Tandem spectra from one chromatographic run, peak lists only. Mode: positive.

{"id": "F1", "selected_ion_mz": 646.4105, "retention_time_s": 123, "ions": [[184.0726, 37], [473.2655, 3], [492.2744, 4], [532.3344, 5], [548.3175, 4], [586.3099, 3], [594.3745, 10], [597.4514, 6], [608.3231, 31], [613.4523, 11], [614.1801, 9], [614.3340, 8], [614.4832, 30], [646.4086, 100]]}

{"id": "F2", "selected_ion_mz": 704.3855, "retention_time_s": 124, "ions": [[184.0729, 29], [492.3469, 8], [510.3551, 100], [594.3787, 4], [608.3236, 8], [613.4670, 3], [614.4832, 8], [646.2781, 15], [646.4085, 91], [704.3868, 14]]}

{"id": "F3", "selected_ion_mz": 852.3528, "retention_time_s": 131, "ions": [[184.0722, 2], [283.1750, 4], [465.3792, 14], [482.3576, 1], [482.4052, 19], [604.1388, 1], [616.1776, 6], [633.1522, 1], [634.1600, 1], [658.2251, 5], [834.4889, 1], [849.8040, 1], [852.3571, 100]]}

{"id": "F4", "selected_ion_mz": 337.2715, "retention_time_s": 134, "ions": [[59.0631, 12], [81.0709, 5], [143.1154, 6], [143.1527, 22], [147.1149, 5], [245.2235, 6], [279.0920, 16], [295.0394, 27], [295.1936, 7], [296.1958, 44], [313.2017, 7], [314.2090, 52], [332.2172, 5], [337.2760, 100]]}

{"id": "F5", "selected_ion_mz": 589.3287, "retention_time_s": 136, "ions": [[201.0432, 22], [217.0174, 51], [219.0536, 17], [239.1498, 23], [296.1995, 18], [313.2082, 26], [314.2101, 54], [378.2081, 19], [395.0732, 74], [411.0480, 26], [421.3531, 100], [438.2949, 12], [438.3793, 59], [589.3290, 31]]}

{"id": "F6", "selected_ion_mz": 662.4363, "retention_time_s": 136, "ions": [[184.0725, 38], [201.0450, 3], [219.0552, 2], [314.2085, 1], [395.0726, 12], [411.0426, 2], [421.3549, 5], [438.3775, 2], [589.1047, 2], [589.1917, 2], [589.3057, 3], [589.3333, 8], [589.4144, 6], [662.4412, 100]]}

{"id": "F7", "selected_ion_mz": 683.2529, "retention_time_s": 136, "ions": [[184.0729, 9], [232.9816, 2], [250.9936, 2], [269.0018, 2], [324.9070, 5], [342.9187, 7], [360.9295, 3], [395.0737, 2], [427.0109, 57], [445.0227, 72], [662.4396, 62], [683.2518, 100]]}

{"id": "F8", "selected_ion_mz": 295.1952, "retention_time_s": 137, "ions": [[56.9675, 3], [101.1071, 2], [116.9679, 11], [134.9789, 3], [155.0773, 2], [195.0360, 54], [217.0177, 66], [237.0826, 61], [295.1947, 100]]}

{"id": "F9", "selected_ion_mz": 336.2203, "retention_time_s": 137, "ions": [[195.0360, 19], [217.0170, 15], [237.0822, 21], [295.1952, 48], [313.2055, 100], [331.2163, 11]]}

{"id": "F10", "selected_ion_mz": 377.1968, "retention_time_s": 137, "ions": [[195.0356, 4], [217.0183, 4], [237.0847, 5], [256.9655, 4], [295.1942, 62], [313.2052, 100], [331.2147, 13], [336.2223, 10], [355.2509, 4], [377.1987, 13]]}

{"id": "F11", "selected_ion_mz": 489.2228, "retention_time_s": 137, "ions": [[232.9808, 10], [250.9931, 4], [274.9738, 4], [295.1956, 29], [312.2206, 4], [313.2054, 100], [331.2163, 10], [336.2213, 5], [355.2579, 5], [377.2031, 10], [377.2662, 28], [377.3137, 3], [489.2227, 40]]}

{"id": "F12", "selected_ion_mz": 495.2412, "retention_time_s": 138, "ions": [[217.0175, 11], [232.9868, 7], [238.9973, 29], [250.9915, 19], [269.0034, 18], [295.1961, 24], [301.2088, 9], [313.2068, 100], [313.2338, 9], [336.2242, 14], [377.2649, 30], [454.1937, 11], [489.2238, 83], [495.2340, 9]]}

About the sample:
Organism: Rattus norvegicus
Preparation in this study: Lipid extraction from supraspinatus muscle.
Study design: Rats received bilateral rotator cuff tears of the supraspinatus muscle. Muscle lipidomes were profiled at 0, 10, 30 and 60 days after surgery to follow changes over time.
Run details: setting: right shoulder; health: rotator cuff tear; material: supraspinatus muscle; time: 0 days after surgery
Dataset: Metabolomics Workbench ST000666 - GNPS - Rat Rotator Cuff Lipidomics
Repository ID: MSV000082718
